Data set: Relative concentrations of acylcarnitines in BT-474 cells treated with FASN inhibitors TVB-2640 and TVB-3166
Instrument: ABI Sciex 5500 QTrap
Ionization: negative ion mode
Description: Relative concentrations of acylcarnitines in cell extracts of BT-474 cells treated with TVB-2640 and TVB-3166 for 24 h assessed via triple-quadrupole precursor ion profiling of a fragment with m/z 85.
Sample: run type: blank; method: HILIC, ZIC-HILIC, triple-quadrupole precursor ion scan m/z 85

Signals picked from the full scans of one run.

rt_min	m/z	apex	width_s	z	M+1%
1.35	255.230	5.9e4	24	-	-
1.35	253.217	5.8e3	19	-	-
1.39	227.202	4.3e3	34	-	-
1.47	269.249	5.8e3	28	-	-
1.98	269.249	3.0e3	5	-	-
2.40	87.009	3.1e2	8	-	-
2.84	73.030	3.4e5	18	-	-
2.85	88.052	5.0e4	13	-	-
2.85	87.009	9.4e3	4	-	-
3.01	59.014	6.6e5	113	-	-
3.53	44.998	9.1e5	119	-	-
3.71	147.045	5.5e2	8	-	-
3.94	147.045	2.8e2	11	-	-
3.94	78.960	2.4e2	18	-	-
4.11	78.960	3.0e2	4	-	-
4.23	147.045	4.1e2	5	-	-
4.23	78.960	3.6e2	3	-	-
4.32	147.045	8.3e2	5	-	-
4.32	78.960	5.4e2	3	-	-
4.42	78.960	3.0e2	9	-	-
4.69	88.040	1.1e4	104	-	-
4.72	78.960	3.6e2	5	-	-
4.90	78.960	4.8e2	4	-	-
4.93	78.960	3.2e2	7	-	-
5.18	78.960	1.6e2	7	-	-
5.37	78.960	3.0e2	4	-	-
5.55	78.960	3.9e2	7	-	-
5.77	78.960	2.9e2	11	-	-
5.85	78.960	4.9e2	3	-	-
5.95	120.012	1.8e4	118	-	-
6.02	102.056	8.0e3	14	-	-
6.02	128.035	8.4e2	5	-	-
6.21	88.040	8.4e3	10	-	-
6.31	88.040	8.1e3	9	-	-
6.31	408.011	2.9e2	15	-	-
6.36	78.960	8.8e2	5	-	-
6.37	88.040	6.6e3	4	-	-
6.42	128.035	9.4e2	20	-	-
6.45	78.960	6.9e2	6	-	-
6.50	88.040	5.9e3	4	-	-
6.50	99.009	3.5e3	30	-	-
6.50	78.960	6.9e2	4	-	-
6.76	79.957	7.0e3	32	-	-
6.83	88.040	8.9e3	9	-	-
6.83	79.957	7.0e3	32	-	-
6.87	88.040	7.5e3	12	-	-
6.90	120.012	2.8e3	12	-	-
6.94	120.012	1.6e4	62	-	-
6.94	88.040	4.3e3	4	-	-
6.96	73.033	1.6e4	120	-	-
6.96	78.960	5.9e2	14	-	-
7.03	128.035	6.3e2	10	-	-
7.04	74.007	1.2e3	27	-	-
7.06	88.040	6.2e3	5	-	-
7.15	120.012	3.0e3	6	-	-
7.17	88.040	5.6e3	6	-	-
7.30	88.040	4.2e3	4	-	-
7.52	71.014	1.0e4	61	-	-
7.54	74.007	8.9e2	12	-	-
7.56	115.004	2.0e4	43	-	-
7.70	71.014	7.8e3	38	-	-
7.85	120.012	2.3e3	6	-	-
8.14	88.040	8.6e3	36	-	-
8.84	111.009	2.7e4	322	-	-
9.20	173.009	3.9e3	335	-	-
10.75	87.009	2.4e3	23	-	-
13.02	131.083	3.6e3	28	-	-
13.06	156.078	2.6e2	27	-	-
